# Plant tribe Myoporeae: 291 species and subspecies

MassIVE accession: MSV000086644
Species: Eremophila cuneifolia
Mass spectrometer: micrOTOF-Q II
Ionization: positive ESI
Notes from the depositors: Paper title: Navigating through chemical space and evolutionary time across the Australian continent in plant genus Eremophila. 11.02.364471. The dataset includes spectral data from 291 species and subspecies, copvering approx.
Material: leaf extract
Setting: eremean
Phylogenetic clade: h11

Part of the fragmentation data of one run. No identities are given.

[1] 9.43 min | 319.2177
mz <- c(71.0488, 105.0699, 127.1122, 131.0854, 133.1011, 143.0850, 145.1016, 157.1009, 171.1162, 187.1485)
RelativeIntensity <- c(318, 935, 284, 589, 350, 481, 655, 270, 305, 999)

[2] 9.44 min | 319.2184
mz <- c(71.0489, 105.0700, 127.1125, 131.0853, 133.1007, 143.0859, 145.1014, 171.1169, 187.1477, 199.1476)
RelativeIntensity <- c(290, 799, 233, 545, 354, 433, 692, 252, 999, 222)

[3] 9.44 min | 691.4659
mz <- c(131.0851, 145.0999, 255.2122, 256.2174, 273.2209, 274.2296, 301.2168, 302.2182, 319.2281, 320.2285)
RelativeIntensity <- c(42, 55, 233, 61, 764, 138, 999, 266, 742, 178)

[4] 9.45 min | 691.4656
mz <- c(145.1015, 187.1431, 255.2112, 256.2215, 273.2217, 274.2245, 301.2162, 302.2201, 319.2270, 320.2307)
RelativeIntensity <- c(45, 47, 199, 52, 740, 145, 999, 164, 670, 195)

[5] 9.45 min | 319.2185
mz <- c(71.0488, 105.0703, 127.1120, 131.0858, 133.1010, 143.0857, 145.1015, 157.1011, 171.1167, 187.1485)
RelativeIntensity <- c(302, 741, 304, 482, 332, 404, 668, 246, 302, 999)

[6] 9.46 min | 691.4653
mz <- c(145.1015, 255.2097, 256.2118, 273.2213, 274.2235, 301.2162, 302.2193, 303.2297, 319.2253, 320.2282)
RelativeIntensity <- c(55, 230, 70, 711, 152, 999, 235, 34, 809, 183)

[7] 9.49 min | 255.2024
mz <- c(69.0685, 117.0740, 129.0704, 131.0870, 143.0869, 145.1001, 157.1026, 171.1184, 185.1301, 199.1466)
RelativeIntensity <- c(276, 158, 440, 635, 999, 345, 473, 452, 226, 216)

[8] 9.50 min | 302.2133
mz <- c(81.0695, 95.0847, 105.0697, 119.0866, 131.0858, 133.1006, 145.1019, 187.1483, 286.0477, 287.0490)
RelativeIntensity <- c(158, 185, 282, 157, 166, 201, 249, 301, 999, 203)

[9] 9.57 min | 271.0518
mz <- c(81.0715, 91.0541, 105.0701, 131.0838, 133.1032, 143.0864, 145.1006, 159.1156, 167.0322, 187.1471)
RelativeIntensity <- c(198, 301, 999, 373, 155, 266, 453, 182, 159, 481)

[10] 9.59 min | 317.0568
mz <- c(71.0499, 105.0699, 127.1133, 131.0867, 133.1033, 143.0859, 145.1004, 171.1166, 187.1488, 199.1491)
RelativeIntensity <- c(270, 821, 296, 341, 308, 326, 631, 270, 999, 267)

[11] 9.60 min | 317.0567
mz <- c(91.0541, 105.0702, 127.1113, 131.0855, 133.1012, 143.0862, 145.1008, 171.1180, 187.1475, 199.1475)
RelativeIntensity <- c(226, 680, 255, 420, 268, 285, 663, 328, 999, 235)

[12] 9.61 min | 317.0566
mz <- c(105.0705, 109.1024, 127.1115, 131.0869, 133.1009, 145.1014, 185.1332, 187.1485, 199.1486, 302.0404)
RelativeIntensity <- c(741, 290, 349, 455, 334, 480, 277, 999, 322, 268)

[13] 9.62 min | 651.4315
mz <- c(131.0888, 255.2174, 256.2215, 261.1849, 273.2203, 274.2270, 301.2149, 302.2195, 319.2274, 320.2229)
RelativeIntensity <- c(72, 239, 102, 210, 583, 116, 999, 468, 560, 111)

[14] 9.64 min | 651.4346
mz <- c(131.0998, 255.2103, 261.1879, 273.2206, 274.2334, 301.2171, 302.2143, 319.2233, 320.2316, 355.2326)
RelativeIntensity <- c(52, 205, 64, 696, 84, 999, 312, 615, 134, 57)

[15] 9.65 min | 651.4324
mz <- c(131.0784, 255.2128, 256.2065, 261.1846, 273.2204, 274.2267, 301.2165, 302.2151, 319.2242, 320.2410)
RelativeIntensity <- c(77, 190, 71, 141, 802, 187, 999, 242, 788, 140)

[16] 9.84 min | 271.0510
mz <- c(71.0484, 105.0692, 119.0476, 129.0723, 148.0925, 153.0200, 185.1441, 269.0830)
RelativeIntensity <- c(92, 184, 95, 77, 81, 999, 80, 98)

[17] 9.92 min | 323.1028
mz <- c(89.0384, 109.0989, 117.0291, 145.0287, 145.0922, 161.1340, 177.0549, 178.0608, 243.2047, 271.2199)
RelativeIntensity <- c(74, 66, 115, 717, 84, 69, 999, 115, 69, 58)

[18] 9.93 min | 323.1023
mz <- c(83.0576, 109.1001, 127.1149, 145.0300, 145.0992, 146.0359, 147.1136, 161.1018, 177.0543, 178.0605)
RelativeIntensity <- c(81, 92, 105, 449, 79, 71, 76, 87, 999, 96)

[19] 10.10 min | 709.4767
mz <- c(245.1559, 255.2093, 273.2213, 291.2306, 301.2155, 302.2177, 319.2273, 320.2279, 337.2376, 338.2403)
RelativeIntensity <- c(92, 177, 490, 125, 510, 125, 999, 172, 527, 124)

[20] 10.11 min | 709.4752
mz <- c(245.1540, 255.2112, 273.2214, 291.2350, 301.2156, 302.2201, 319.2273, 320.2305, 337.2382, 338.2373)
RelativeIntensity <- c(94, 185, 408, 103, 442, 102, 999, 223, 564, 116)

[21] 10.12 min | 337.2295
mz <- c(85.0649, 105.0702, 131.0853, 143.0862, 145.1025, 171.1161, 173.1344, 187.1460, 199.1495, 255.2084)
RelativeIntensity <- c(375, 999, 695, 692, 858, 341, 350, 486, 625, 366)

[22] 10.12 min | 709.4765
mz <- c(245.1543, 255.2101, 273.2207, 291.2318, 301.2157, 302.2198, 319.2263, 320.2322, 337.2374, 338.2399)
RelativeIntensity <- c(84, 158, 370, 75, 403, 76, 999, 224, 498, 98)

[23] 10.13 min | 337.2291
mz <- c(105.0702, 121.1006, 131.0861, 143.0859, 145.1017, 157.1021, 171.1181, 187.1509, 199.1508, 245.1570)
RelativeIntensity <- c(999, 408, 699, 873, 758, 420, 366, 481, 810, 372)

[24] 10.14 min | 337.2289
mz <- c(105.0701, 109.1008, 131.0856, 133.1005, 143.0869, 145.1016, 171.1171, 187.1492, 199.1479, 245.1583)
RelativeIntensity <- c(927, 321, 744, 298, 618, 999, 368, 406, 700, 299)

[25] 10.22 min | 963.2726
mz <- c(163.0402, 177.0560, 291.0836, 292.0928, 309.0970, 310.1031)
RelativeIntensity <- c(75, 26, 140, 23, 999, 149)

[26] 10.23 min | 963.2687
mz <- c(163.0402, 291.0857, 292.0932, 309.0966, 310.1046, 311.1003)
RelativeIntensity <- c(109, 95, 38, 999, 129, 21)

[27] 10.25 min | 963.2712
mz <- c(163.0408, 164.0541, 177.0587, 291.0880, 291.1812, 292.0970, 309.0980, 310.1023)
RelativeIntensity <- c(138, 36, 27, 124, 26, 29, 999, 157)

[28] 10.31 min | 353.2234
mz <- c(69.0680, 81.0698, 95.0850, 109.1009, 131.0841, 145.1007, 165.0541, 189.0941, 243.1375, 299.2021)
RelativeIntensity <- c(336, 305, 382, 999, 280, 318, 675, 264, 254, 296)

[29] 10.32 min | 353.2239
mz <- c(69.0705, 81.0686, 109.1004, 123.1165, 143.0874, 145.1021, 165.0564, 189.0912, 243.1382, 299.2023)
RelativeIntensity <- c(366, 236, 999, 251, 363, 397, 692, 273, 249, 367)

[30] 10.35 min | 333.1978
mz <- c(71.0494, 109.0994, 121.1027, 127.1111, 143.0857, 145.1026, 173.1331, 211.1115, 257.1531, 315.1964)
RelativeIntensity <- c(289, 244, 178, 823, 198, 166, 235, 221, 919, 999)
